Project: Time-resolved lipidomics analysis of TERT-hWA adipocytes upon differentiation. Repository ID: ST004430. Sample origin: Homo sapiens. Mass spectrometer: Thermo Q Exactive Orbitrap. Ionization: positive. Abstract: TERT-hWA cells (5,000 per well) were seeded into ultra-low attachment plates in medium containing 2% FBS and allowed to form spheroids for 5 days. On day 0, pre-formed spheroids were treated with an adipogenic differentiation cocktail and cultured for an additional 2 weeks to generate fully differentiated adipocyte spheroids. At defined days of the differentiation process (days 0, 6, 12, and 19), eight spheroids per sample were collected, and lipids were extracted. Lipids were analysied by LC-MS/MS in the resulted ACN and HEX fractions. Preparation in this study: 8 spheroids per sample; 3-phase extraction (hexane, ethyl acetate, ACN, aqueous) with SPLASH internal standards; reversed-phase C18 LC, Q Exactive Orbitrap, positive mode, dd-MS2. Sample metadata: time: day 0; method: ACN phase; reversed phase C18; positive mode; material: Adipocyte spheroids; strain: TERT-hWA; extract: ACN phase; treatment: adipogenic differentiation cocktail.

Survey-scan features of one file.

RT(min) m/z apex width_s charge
1.53 386.291 1.8e4 11 -
1.53 309.242 1.7e4 19 -
1.58 307.188 1.3e5 13 -
1.58 339.217 1.2e5 11 -
1.58 382.259 9.8e4 11 -
1.58 286.274 4.2e4 56 -
1.58 424.767 2.0e4 40 -
1.62 265.217 9.1e4 13 -
1.62 330.264 7.0e4 46 -
1.62 378.322 6.6e4 13 -
1.62 310.274 6.4e4 8 -
1.62 396.311 1.9e4 13 -
1.66 330.170 1.3e5 11 -
1.66 369.348 1.2e5 11 -
1.66 415.106 9.5e4 16 -
1.66 425.135 9.1e4 13 -
1.66 294.243 8.9e4 11 -
1.66 251.201 8.6e4 21 -
1.66 704.516 6.4e4 11 -
1.66 380.223 5.5e4 11 -
1.66 368.316 5.3e4 24 -
1.66 493.123 4.8e4 13 -
1.66 289.179 4.0e4 13 -
1.66 398.174 3.9e4 11 -
1.66 271.227 3.1e4 139 -
1.66 261.222 3.0e4 35 -
1.66 473.065 2.7e4 11 -
1.66 339.253 2.6e4 64 -
1.66 267.232 2.4e4 117 -
1.66 277.163 2.3e4 11 -
1.66 557.038 2.1e4 11 -
1.71 372.275 1.0e5 11 -
1.71 288.254 9.2e4 13 -
1.71 477.097 7.8e4 13 -
1.71 499.080 5.0e4 13 -
1.71 412.307 4.5e4 21 -
1.71 417.103 3.4e4 11 -
1.71 483.094 3.1e4 11 -
1.71 290.233 2.8e4 19 -
1.71 373.070 2.2e4 16 -
1.75 343.259 9.0e4 11 -
1.75 390.286 8.6e4 16 -
1.75 529.383 8.2e4 8 2
1.75 294.264 7.1e4 13 -
1.75 362.254 7.0e4 8 -
1.75 616.464 7.0e4 11 -
1.75 314.306 5.8e4 16 -
1.75 551.396 5.5e4 11 -
1.75 256.300 5.0e4 13 -
1.80 507.370 1.3e5 11 2
1.80 319.285 4.2e4 16 -
1.80 334.274 3.5e4 35 -
1.80 370.332 2.5e4 59 -
1.80 448.320 2.5e4 11 -
1.80 307.857 2.1e4 19 -
1.80 566.815 1.9e4 19 -
1.84 532.352 1.5e5 8 -
1.84 488.326 1.4e5 11 -
1.84 577.411 1.1e5 8 -
1.84 576.412 1.1e5 11 -
1.84 528.412 9.1e4 14 -
1.84 324.253 9.0e4 22 -
1.84 340.261 7.3e4 11 -
1.84 572.438 6.9e4 11 -
1.84 278.269 3.7e4 13 -
1.84 273.861 2.5e4 40 -
1.84 365.346 2.2e4 22 -
1.84 394.296 2.1e4 16 -
1.84 416.374 1.9e4 22 -
1.89 368.293 1.2e5 11 -
1.89 864.626 1.0e5 11 -
1.89 265.144 8.7e4 11 -
1.89 352.248 8.5e4 11 -
1.89 310.202 7.8e4 11 -
1.89 364.811 5.7e4 243 -
1.89 362.866 4.8e4 184 -
1.89 366.264 4.7e4 19 -
1.89 358.295 4.6e4 73 -
1.89 746.527 4.4e4 13 -
1.89 414.868 4.3e4 209 -
1.89 338.232 3.6e4 11 -
1.89 273.221 2.6e4 35 -
1.89 420.812 2.6e4 109 -
1.89 300.822 2.6e4 77 -
1.89 296.863 2.3e4 99 -
1.93 484.385 1.1e5 11 -
1.93 281.173 1.1e5 11 -
1.93 374.327 9.7e4 13 -
1.93 318.301 7.9e4 8 -
1.93 702.501 6.2e4 13 -
1.93 292.864 5.4e4 446 -
1.93 276.217 5.4e4 16 -
1.93 360.238 3.7e4 88 -
1.93 284.850 2.5e4 38 -
1.93 560.872 1.7e4 19 -
1.98 318.243 1.4e5 11 -
1.98 320.259 1.1e5 11 -
1.98 444.332 1.1e5 8 -
1.98 440.359 1.1e5 19 -
1.98 262.888 1.0e5 192 -
1.98 658.475 7.9e4 11 -
1.98 346.880 4.7e4 195 -
1.98 294.879 3.4e4 141 -
1.98 296.259 2.8e4 24 -
1.98 388.269 2.4e4 24 -
1.98 420.825 2.3e4 19 -
1.98 342.829 1.8e4 22 -
2.02 614.448 1.1e5 11 -
2.02 396.333 1.0e5 13 -
2.02 400.307 7.9e4 11 -
2.02 386.291 5.2e4 8 -
2.02 372.311 4.8e4 24 -
2.02 476.359 4.4e4 19 -
2.02 330.219 3.7e4 67 -
2.02 356.316 2.6e4 48 -
2.02 412.190 2.2e4 11 -
2.02 306.192 2.0e4 35 -
2.07 352.306 1.4e5 19 -
2.07 275.237 1.3e5 11 -
2.07 398.291 1.3e5 13 -
2.07 338.306 1.0e5 8 -
2.07 491.113 5.4e4 19 -
2.07 580.417 4.9e4 24 2
2.07 602.430 3.9e4 29 -
2.07 344.280 3.7e4 83 -
2.07 349.235 2.8e4 24 -
2.11 766.532 8.2e4 11 -
2.11 294.866 6.3e4 198 -
2.11 536.391 6.2e4 29 2
2.11 429.122 4.5e4 16 -
2.11 468.309 4.2e4 11 -
2.11 507.138 3.8e4 13 -
2.11 513.095 3.6e4 13 -
2.11 257.190 3.3e4 21 -
2.11 394.239 3.1e4 13 -
2.11 335.279 3.1e4 11 -
2.11 386.327 2.0e4 27 -
2.16 722.506 1.6e5 11 1
2.16 371.163 1.5e5 19 1
2.16 305.269 1.4e5 19 -
2.16 439.151 6.9e4 19 -
2.20 390.285 1.3e5 13 -
2.20 401.233 1.2e5 8 -
2.20 418.259 1.1e5 8 -
2.20 367.210 8.0e4 13 -
2.20 362.254 7.2e4 13 -
2.20 514.377 6.9e4 29 2
2.20 558.403 6.0e4 29 2
2.20 624.443 3.5e4 21 -
2.20 340.285 3.0e4 83 -
2.20 404.265 1.7e4 21 -
2.24 329.211 1.3e5 13 -
2.24 374.269 1.3e5 11 -
2.24 253.216 7.1e4 19 -
2.24 466.375 6.3e4 16 -
2.24 368.280 6.3e4 11 -
2.24 391.108 4.6e4 11 -
2.24 298.274 3.5e4 64 -
2.24 404.820 3.4e4 177 -
2.24 356.243 3.0e4 19 -
2.24 323.221 2.9e4 37 -
2.24 338.232 2.8e4 11 -
2.29 269.209 1.4e5 16 -
2.29 422.348 1.3e5 11 -
2.29 261.243 1.2e5 19 -
2.29 278.269 8.3e4 19 -
2.29 492.365 7.8e4 35 2
2.29 271.191 6.9e4 13 -
2.29 336.290 5.6e4 42 -
2.29 293.288 5.1e4 16 -
2.29 470.853 3.9e4 29 -
2.29 310.851 3.6e4 147 -
2.29 319.224 2.1e4 35 -
2.29 629.370 2.1e4 27 -
2.33 284.870 1.2e5 248 -
2.33 529.383 1.2e5 16 -
2.33 376.285 1.2e5 16 -
2.33 448.338 6.2e4 29 2
2.33 313.216 5.7e4 11 -
2.33 542.427 4.7e4 11 -
2.33 394.259 3.1e4 80 -
2.33 368.810 2.2e4 96 -
2.38 507.370 1.4e5 11 -
2.38 378.322 1.3e5 13 -
2.38 494.325 1.1e5 21 1
2.38 420.260 1.0e5 8 -
2.38 808.542 9.0e4 11 -
2.38 350.290 8.0e4 11 -
2.38 280.097 2.8e4 165 -
2.38 481.357 2.3e4 66 -
2.38 283.176 2.1e4 16 -
2.42 288.922 1.3e5 264 -
2.42 764.516 1.1e5 11 -
2.42 544.341 9.5e4 16 1
2.42 498.401 4.2e4 19 -
2.42 394.296 3.6e4 21 -
2.42 834.616 3.1e4 35 -
2.42 436.798 2.7e4 128 -
2.42 326.254 2.2e4 24 -
2.42 336.239 2.0e4 69 -
